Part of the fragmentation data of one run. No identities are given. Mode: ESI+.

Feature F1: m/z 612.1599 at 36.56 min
[
570.0321 (44)
491.0562 (65)
450.3245 (45)
420.9924 (73)
417.0339 (123)
402.9793 (140)
357.0659 (999)
356.0684 (359)
355.0682 (611)
344.9720 (69)
301.0569 (90)
300.0613 (80)
299.0606 (199)
287.0057 (183)
286.0073 (114)
285.0078 (208)
283.0450 (70)
281.0508 (179)
239.0933 (154)
223.0795 (103)
222.0824 (59)
221.0834 (316)
211.2330 (41)
149.0444 (196)
146.9085 (41)
120.8397 (47)
100.1120 (108)
]

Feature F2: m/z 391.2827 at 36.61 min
[
373.3466 (92)
279.1559 (999)
261.1637 (198)
233.2370 (27)
167.0046 (196)
149.0128 (941)
113.1052 (343)
]

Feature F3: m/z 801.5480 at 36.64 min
[
784.5852 (282)
783.8196 (130)
728.3739 (90)
616.2463 (27)
560.3316 (30)
219.1771 (999)
203.1323 (58)
]

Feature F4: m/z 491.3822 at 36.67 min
[
474.4561 (22)
473.4071 (136)
447.3843 (21)
446.3795 (999)
445.4467 (132)
431.2978 (29)
]

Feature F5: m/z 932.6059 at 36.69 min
[
914.7158 (491)
900.0804 (47)
874.4938 (175)
872.6610 (258)
870.6029 (137)
869.5527 (47)
856.5658 (59)
845.6371 (275)
833.3730 (47)
814.6312 (65)
773.7024 (95)
757.6359 (46)
696.2793 (57)
690.4572 (64)
673.9849 (60)
672.5648 (999)
671.7170 (106)
664.5916 (165)
650.8720 (52)
650.2340 (99)
633.1372 (69)
631.2825 (89)
627.6926 (216)
605.5726 (47)
604.6111 (89)
599.6532 (84)
589.3950 (52)
564.5212 (50)
485.2243 (46)
459.1829 (66)
424.0448 (57)
389.3685 (80)
357.2404 (49)
287.0088 (100)
283.0613 (92)
211.0829 (74)
]

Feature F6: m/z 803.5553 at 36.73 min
[
786.5634 (600)
785.7377 (226)
784.7241 (44)
754.5157 (46)
730.5765 (137)
729.7198 (68)
698.5897 (28)
674.3887 (43)
618.5184 (74)
617.3933 (30)
562.3378 (37)
561.3076 (29)
505.3139 (26)
221.0963 (217)
220.1229 (815)
219.1203 (999)
204.0735 (50)
203.1367 (70)
]

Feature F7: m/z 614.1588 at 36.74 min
[
597.2583 (999)
596.5842 (386)
595.7143 (241)
579.5093 (65)
578.6041 (41)
569.4810 (69)
556.3944 (33)
553.4548 (75)
551.6173 (87)
533.6542 (52)
532.7584 (39)
527.6676 (75)
484.4529 (46)
451.4606 (33)
375.1162 (58)
374.4290 (34)
373.2755 (36)
359.1583 (131)
358.2998 (78)
357.1951 (205)
356.2876 (96)
355.2345 (109)
347.2474 (32)
345.3736 (37)
319.2460 (37)
311.3257 (41)
309.1696 (32)
301.1683 (56)
300.1054 (39)
299.1655 (320)
298.2452 (124)
297.1672 (235)
283.1646 (181)
282.0615 (81)
281.1268 (228)
207.1403 (45)
]

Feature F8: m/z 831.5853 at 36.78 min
[
814.6875 (24)
813.6639 (153)
812.8689 (99)
799.5925 (77)
795.7086 (26)
787.5879 (45)
786.6071 (50)
773.6351 (24)
772.7432 (61)
771.6182 (64)
770.9547 (45)
768.5321 (28)
743.5132 (32)
733.7251 (27)
730.4819 (34)
729.7159 (35)
707.7609 (26)
690.7559 (66)
683.6605 (22)
646.6836 (173)
645.6557 (23)
637.5199 (82)
612.4010 (25)
611.3790 (28)
589.4247 (22)
575.4153 (35)
571.4922 (33)
410.3158 (29)
283.0498 (80)
221.0335 (130)
220.0760 (774)
219.0608 (999)
205.0439 (22)
204.1335 (80)
203.1742 (112)
184.0593 (54)
]

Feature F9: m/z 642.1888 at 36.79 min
[
625.5527 (134)
624.5769 (457)
623.6800 (248)
607.1354 (185)
597.0267 (999)
593.1246 (655)
584.4404 (80)
583.3014 (77)
579.5485 (116)
578.7892 (73)
568.3334 (57)
553.3684 (64)
548.4490 (84)
460.3622 (66)
445.1989 (136)
415.3075 (53)
395.4523 (56)
383.2359 (54)
375.0821 (113)
373.0439 (135)
371.1058 (527)
357.0497 (196)
356.1910 (85)
355.1119 (570)
341.3701 (74)
301.0910 (110)
300.1653 (96)
299.0685 (592)
298.1083 (252)
297.0960 (539)
283.1071 (459)
282.0855 (119)
281.0415 (467)
223.0433 (117)
207.0902 (82)
194.9814 (213)
]

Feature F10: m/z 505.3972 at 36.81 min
[
505.3942 (190)
490.0954 (68)
489.0702 (159)
488.3088 (590)
487.3308 (999)
475.4265 (39)
473.3131 (45)
469.4784 (62)
467.2946 (54)
463.4807 (56)
460.3602 (478)
459.4771 (126)
449.1418 (88)
447.1762 (260)
446.1849 (56)
445.3648 (149)
432.3196 (39)
431.4819 (40)
429.3172 (112)
417.1238 (111)
415.8031 (61)
407.2945 (53)
391.3916 (56)
386.1794 (44)
379.4247 (38)
361.3010 (44)
343.0535 (92)
341.1219 (101)
319.2897 (39)
311.2707 (37)
283.0827 (102)
282.1929 (56)
281.1122 (108)
263.2292 (52)
195.0362 (116)
175.0729 (37)
]

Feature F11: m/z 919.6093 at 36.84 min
[
919.6228 (999)
901.5641 (610)
900.8269 (171)
884.0009 (151)
865.5288 (127)
861.4170 (146)
859.5059 (153)
856.6859 (148)
845.8188 (267)
843.7268 (238)
832.6272 (158)
807.5776 (282)
801.6279 (145)
770.6761 (142)
765.6675 (201)
763.7076 (139)
757.7723 (120)
704.3055 (340)
675.4572 (153)
664.9050 (146)
659.6036 (185)
657.5195 (254)
655.5983 (108)
641.3455 (134)
635.4144 (235)
633.2897 (258)
615.2393 (198)
607.3761 (121)
603.3834 (120)
592.4194 (178)
581.1080 (113)
559.5228 (160)
363.2377 (130)
321.0286 (183)
303.0489 (207)
267.0925 (129)
]

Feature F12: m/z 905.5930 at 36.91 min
[
765.4561 (124)
645.4794 (179)
623.4974 (152)
600.5027 (318)
599.5016 (84)
534.3087 (23)
523.7684 (21)
507.7832 (26)
501.2496 (23)
500.9779 (22)
351.1361 (38)
314.2754 (184)
313.2723 (250)
305.0012 (30)
288.9926 (73)
287.9916 (166)
286.9886 (580)
283.0175 (999)
265.0085 (47)
206.7902 (22)
198.9731 (41)
161.0042 (22)
133.1005 (37)
123.1149 (23)
105.0694 (29)
96.0882 (22)
95.0850 (100)
91.0541 (37)
]

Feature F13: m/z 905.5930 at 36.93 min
[
860.5934 (22)
765.5820 (48)
645.5262 (243)
600.5305 (999)
599.5484 (270)
287.0194 (47)
282.9855 (27)
]

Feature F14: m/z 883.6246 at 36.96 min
[
796.4890 (22)
623.4901 (166)
622.4890 (44)
601.5070 (92)
446.1562 (21)
314.2745 (65)
313.2707 (94)
285.0217 (202)
284.0208 (251)
283.0174 (999)
265.0078 (46)
203.0506 (32)
184.0751 (22)
100.1116 (84)
95.0853 (26)
]

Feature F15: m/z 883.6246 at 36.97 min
[
865.6074 (42)
842.5970 (21)
796.6666 (54)
765.6653 (22)
698.6769 (42)
665.4196 (22)
641.6311 (26)
624.7368 (29)
623.5721 (999)
622.5459 (206)
621.5701 (142)
601.5354 (57)
578.5560 (26)
367.3615 (24)
313.3726 (30)
285.0654 (56)
284.0247 (33)
283.0656 (173)
]

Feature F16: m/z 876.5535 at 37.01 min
[
868.0670 (128)
860.3286 (118)
859.2289 (196)
858.4830 (773)
844.5564 (152)
833.8439 (122)
831.9392 (146)
826.6991 (115)
816.6921 (216)
813.6837 (211)
791.7778 (148)
789.6011 (927)
765.6154 (85)
758.5184 (199)
734.2703 (99)
691.6896 (999)
686.5709 (175)
667.6875 (84)
664.4227 (85)
657.7853 (160)
632.6500 (112)
624.4841 (85)
622.3888 (251)
620.4874 (147)
616.7012 (348)
615.7632 (88)
603.6106 (341)
580.5447 (124)
577.6639 (640)
556.5703 (93)
537.7905 (98)
520.4119 (163)
367.1498 (139)
348.4240 (112)
337.2857 (88)
314.2758 (142)
]

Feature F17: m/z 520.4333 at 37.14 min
[
505.2478 (103)
504.1190 (300)
503.3604 (617)
502.4956 (999)
486.4899 (57)
475.2838 (978)
474.3631 (105)
462.4769 (102)
460.3350 (92)
457.3182 (308)
447.4011 (69)
446.1579 (61)
441.3069 (79)
439.3457 (137)
431.2678 (91)
430.3331 (75)
423.3249 (71)
415.3690 (72)
411.3802 (58)
397.2551 (91)
390.2987 (66)
381.3692 (112)
359.9373 (45)
353.9307 (47)
326.3869 (60)
307.3536 (55)
297.1400 (46)
282.0157 (64)
281.1529 (77)
267.2228 (114)
197.1089 (50)
195.1594 (60)
193.1483 (87)
169.1295 (60)
155.1352 (101)
123.0353 (109)
]

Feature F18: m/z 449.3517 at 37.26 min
[
433.1066 (64)
432.3028 (34)
431.3687 (334)
430.2109 (34)
413.4771 (28)
404.2435 (72)
403.3802 (23)
393.0930 (34)
389.2744 (34)
386.0453 (43)
375.2921 (22)
337.1541 (20)
313.2720 (221)
309.1323 (999)
308.1711 (873)
307.1996 (183)
305.2239 (21)
291.1172 (558)
290.1445 (573)
289.1588 (232)
193.0260 (23)
169.0165 (34)
168.0174 (55)
167.0295 (37)
154.9956 (30)
151.0087 (27)
149.9676 (39)
148.9716 (85)
143.0095 (137)
142.0733 (529)
141.0432 (738)
99.0703 (162)
86.1075 (116)
85.0922 (298)
]

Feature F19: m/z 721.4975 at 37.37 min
[
714.2820 (28)
613.9928 (31)
487.9694 (34)
397.7044 (26)
185.0759 (106)
184.0723 (999)
100.1119 (141)
]

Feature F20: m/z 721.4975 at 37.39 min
[
704.4479 (176)
703.5699 (999)
691.9205 (90)
678.4772 (79)
677.6764 (75)
676.7206 (142)
675.7733 (84)
666.6244 (120)
663.5632 (199)
662.5227 (213)
661.5836 (306)
658.7549 (111)
647.3983 (199)
639.8492 (85)
623.6724 (277)
622.4186 (289)
617.6713 (83)
605.4141 (73)
595.6206 (437)
591.5884 (93)
573.5858 (66)
568.6405 (92)
549.6825 (231)
537.4753 (86)
536.5363 (277)
533.5412 (63)
524.3359 (74)
516.3879 (71)
493.3958 (83)
452.3825 (100)
421.2927 (57)
321.3429 (74)
313.3381 (65)
311.1937 (65)
185.1162 (105)
184.0767 (711)
]

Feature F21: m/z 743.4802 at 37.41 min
[
725.6842 (33)
645.5453 (25)
602.5918 (31)
589.5563 (88)
571.5237 (999)
549.5267 (722)
525.3342 (67)
524.2846 (29)
487.2723 (33)
194.9052 (920)
176.9214 (23)
]

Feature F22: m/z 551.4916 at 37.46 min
[
534.2313 (97)
533.3973 (273)
506.3878 (70)
495.5579 (59)
491.3699 (55)
477.5311 (153)
476.5135 (184)
475.4039 (64)
469.3624 (154)
421.3497 (49)
314.2882 (131)
313.3014 (78)
295.2465 (122)
294.1711 (190)
293.2166 (74)
241.1363 (173)
240.1496 (743)
239.1508 (959)
238.1574 (999)
237.1621 (956)
221.1447 (156)
220.1173 (267)
219.2185 (221)
153.0532 (52)
151.1290 (80)
150.1437 (60)
149.0686 (96)
139.0228 (55)
138.0975 (119)
137.0361 (210)
136.0951 (160)
135.0169 (312)
125.0588 (77)
124.0532 (89)
123.0442 (191)
121.0831 (133)
]

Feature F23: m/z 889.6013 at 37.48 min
[
872.7715 (363)
871.6729 (651)
857.6595 (140)
853.7444 (145)
846.0454 (191)
844.6527 (545)
843.6583 (119)
831.4532 (343)
829.7053 (289)
818.7354 (135)
805.1975 (251)
803.5243 (122)
802.7095 (266)
801.7582 (250)
799.3867 (238)
787.7074 (174)
770.6046 (282)
749.9501 (152)
704.7515 (999)
703.9553 (283)
688.6227 (125)
629.6648 (493)
626.5012 (267)
623.4205 (118)
584.6740 (292)
583.6339 (401)
580.3712 (247)
561.5062 (185)
552.3921 (180)
529.2673 (136)
489.3854 (164)
470.2436 (139)
442.3945 (131)
335.2281 (139)
290.2510 (179)
279.3294 (149)
]

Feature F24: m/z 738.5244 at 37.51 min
[
721.6195 (222)
720.5319 (999)
702.2683 (95)
699.5391 (79)
693.5259 (220)
692.5176 (146)
685.5847 (107)
684.6974 (77)
680.5212 (168)
678.5579 (129)
675.4869 (402)
657.5902 (99)
641.6869 (100)
629.7677 (75)
616.4673 (107)
602.5834 (95)
584.5349 (104)
566.6256 (254)
565.6589 (229)
553.5989 (191)
552.7957 (93)
506.4065 (191)
503.5429 (86)
476.3608 (80)
465.2744 (138)
459.4306 (95)
445.2970 (159)
424.3545 (78)
375.2179 (325)
364.2029 (162)
310.2069 (74)
301.2448 (77)
265.1650 (74)
241.2484 (84)
229.0929 (141)
198.1696 (115)
]

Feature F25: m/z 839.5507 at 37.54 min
[
800.8759 (25)
654.5557 (35)
647.8884 (25)
628.5245 (29)
561.2583 (35)
511.2346 (36)
509.1957 (39)
478.8551 (24)
475.8671 (22)
437.2054 (47)
418.9918 (27)
373.2087 (116)
355.9422 (25)
342.8308 (24)
342.3018 (30)
301.2062 (37)
284.1093 (22)
277.2512 (23)
216.9838 (36)
216.8700 (29)
198.9731 (999)
198.0957 (24)
185.0746 (29)
184.0720 (291)
183.2071 (23)
176.9904 (32)
163.9225 (26)
142.8722 (22)
131.0860 (30)
121.1007 (42)
109.1006 (36)
106.0720 (29)
104.1313 (22)
95.0851 (57)
93.0696 (29)
91.0535 (40)
]

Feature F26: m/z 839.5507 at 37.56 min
[
822.5125 (38)
821.5226 (45)
781.5447 (28)
780.6796 (24)
779.6576 (33)
754.6937 (22)
655.6742 (22)
654.6181 (999)
653.6588 (104)
652.7371 (28)
583.4095 (31)
198.9708 (25)
]

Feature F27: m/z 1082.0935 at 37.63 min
[
1065.0317 (999)
1063.5944 (49)
601.1952 (419)
573.2026 (179)
]

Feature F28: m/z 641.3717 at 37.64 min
[
624.4450 (44)
623.6100 (154)
596.0138 (95)
583.4371 (32)
582.6582 (25)
578.5541 (36)
577.5437 (21)
567.2982 (26)
566.3602 (27)
542.6872 (36)
535.4885 (21)
528.9419 (23)
489.8733 (24)
469.4898 (30)
456.3878 (33)
371.1051 (36)
356.4058 (26)
355.1605 (36)
341.2825 (26)
312.1959 (25)
299.9624 (21)
297.2021 (56)
283.1528 (28)
282.0659 (45)
281.0149 (45)
194.9384 (999)
]

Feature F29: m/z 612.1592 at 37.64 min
[
402.9813 (45)
357.0663 (278)
356.0683 (113)
355.0680 (999)
301.0586 (26)
299.0603 (699)
297.0802 (80)
287.0060 (52)
286.0066 (23)
285.0081 (200)
281.0496 (487)
266.9974 (31)
239.0935 (44)
225.0417 (118)
223.0623 (502)
222.0837 (29)
221.0836 (87)
149.0445 (82)
]

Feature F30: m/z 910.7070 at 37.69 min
[
893.6650 (95)
892.7167 (335)
882.7090 (67)
879.0161 (87)
875.7109 (136)
854.6815 (101)
850.6194 (172)
849.5695 (80)
847.8580 (71)
847.1005 (84)
825.5583 (83)
823.5354 (244)
811.8262 (77)
806.7701 (126)
769.7710 (84)
765.5885 (195)
762.3127 (87)
731.7129 (94)
725.6718 (369)
708.5692 (74)
682.6318 (71)
653.1089 (79)
650.6503 (999)
649.6682 (438)
648.7085 (178)
594.6246 (96)
575.5032 (154)
513.5122 (69)
485.5825 (74)
432.1406 (68)
431.3167 (160)
430.4898 (118)
415.3467 (101)
300.1581 (67)
285.1679 (78)
283.0070 (195)
]

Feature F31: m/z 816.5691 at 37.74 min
[
741.4426 (26)
599.5007 (368)
560.2441 (27)
559.2384 (55)
538.2578 (22)
537.2559 (60)
511.2349 (23)
489.2563 (26)
485.2042 (22)
367.2824 (27)
361.2728 (33)
349.2100 (38)
313.2725 (431)
301.2101 (26)
269.2251 (25)
239.2360 (30)
216.9839 (74)
203.1785 (67)
199.9768 (34)
198.9734 (999)
185.0759 (45)
184.0724 (703)
176.9923 (23)
133.1006 (39)
123.1165 (25)
119.0851 (45)
109.1008 (32)
105.0695 (29)
95.0853 (60)
93.0696 (21)
91.0539 (32)
]

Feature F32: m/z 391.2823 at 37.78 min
[
373.2945 (68)
279.0792 (989)
261.1602 (214)
166.9733 (230)
148.9506 (999)
113.0808 (271)
]

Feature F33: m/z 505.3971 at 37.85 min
[
496.9709 (513)
489.1165 (49)
488.3770 (195)
487.4760 (999)
470.3484 (28)
469.2892 (47)
461.4384 (61)
460.4039 (413)
459.4949 (33)
451.3797 (63)
442.9186 (72)
430.4838 (59)
417.3140 (63)
407.4223 (79)
401.0685 (119)
387.2873 (53)
375.4330 (151)
373.4233 (24)
368.1550 (168)
355.2595 (42)
353.2370 (121)
283.1627 (41)
280.9837 (44)
251.1213 (97)
211.1905 (49)
203.2105 (58)
195.0329 (28)
193.1604 (76)
175.1958 (67)
141.0445 (42)
136.9806 (50)
]

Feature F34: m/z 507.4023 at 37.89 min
[
491.1311 (33)
490.3932 (209)
489.3857 (999)
471.4785 (149)
462.3559 (761)
461.4368 (151)
451.4469 (38)
450.7664 (41)
449.3818 (130)
448.4561 (171)
447.3506 (272)
444.2708 (47)
433.3392 (34)
419.2873 (62)
407.4183 (59)
403.3709 (37)
395.2405 (43)
335.2021 (31)
334.3300 (35)
321.3202 (38)
319.2332 (39)
308.1864 (45)
307.3742 (36)
303.2998 (54)
271.0305 (75)
253.0676 (81)
251.0631 (40)
241.1520 (37)
237.1307 (31)
235.0405 (58)
227.0538 (38)
225.0144 (67)
195.1996 (46)
155.0716 (111)
153.0226 (31)
139.0438 (36)
]

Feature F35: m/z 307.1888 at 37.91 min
[
289.0730 (236)
166.9827 (416)
148.9758 (999)
141.0357 (271)
99.0633 (85)
85.1140 (216)
]

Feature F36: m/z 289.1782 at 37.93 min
[
272.1241 (302)
271.2052 (999)
257.1287 (155)
253.2744 (232)
247.0762 (49)
245.2229 (34)
237.2149 (71)
234.2060 (69)
233.1835 (43)
230.0325 (43)
228.1303 (71)
227.2849 (143)
225.0209 (25)
214.1045 (111)
207.1061 (155)
205.1194 (142)
201.1421 (56)
195.7935 (27)
186.1742 (28)
185.1700 (25)
184.1021 (46)
179.1651 (66)
177.0691 (47)
175.1358 (114)
173.1461 (50)
172.1693 (28)
155.0283 (84)
152.1804 (73)
151.1237 (37)
147.1180 (62)
143.1708 (37)
114.0534 (28)
109.0755 (46)
106.0530 (300)
88.0930 (168)
85.0583 (34)
]

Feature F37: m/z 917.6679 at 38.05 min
[
900.7467 (22)
899.6580 (56)
830.6622 (25)
471.3466 (639)
470.3501 (999)
469.3794 (650)
]

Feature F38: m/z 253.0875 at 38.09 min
[
236.1293 (52)
235.1290 (999)
217.1220 (237)
210.9531 (693)
207.1553 (111)
197.0878 (86)
195.7958 (26)
194.9955 (656)
192.9991 (117)
189.2227 (28)
183.1048 (29)
177.0796 (47)
175.0829 (61)
171.1133 (21)
168.9353 (54)
153.1482 (34)
150.8885 (46)
147.0643 (34)
135.1741 (23)
123.1285 (59)
121.1593 (39)
]

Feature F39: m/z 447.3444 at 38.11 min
[
307.2412 (662)
289.1178 (999)
167.0780 (21)
148.9992 (55)
141.0750 (905)
99.1113 (188)
83.1040 (29)
]

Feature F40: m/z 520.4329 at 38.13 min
[
512.0307 (134)
505.3351 (149)
504.0476 (140)
503.4016 (979)
502.4710 (999)
501.5030 (262)
492.4869 (66)
485.3603 (173)
484.3810 (163)
483.5826 (114)
475.2796 (925)
462.4710 (109)
458.1711 (59)
457.3575 (108)
447.3548 (167)
445.3457 (71)
438.7459 (60)
432.3252 (58)
421.4185 (101)
414.2427 (64)
407.3362 (56)
394.2375 (114)
390.3384 (218)
380.3146 (86)
378.3082 (101)
359.3505 (88)
351.0894 (120)
332.3042 (108)
311.1819 (61)
284.1589 (79)
282.0798 (124)
245.1079 (63)
234.1902 (61)
165.0560 (58)
155.1031 (244)
145.0062 (61)
]

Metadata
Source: Mus musculus
MS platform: LTQ Orbitrap Velos Pro
This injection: time: 1 days; method: lipidomics LC-MS/MS positive mode, LTQ Orbitrap Velos Pro; material: lung
Dataset: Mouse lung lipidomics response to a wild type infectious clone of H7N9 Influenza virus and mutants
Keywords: omics, lipidomics, H7N9
Accession: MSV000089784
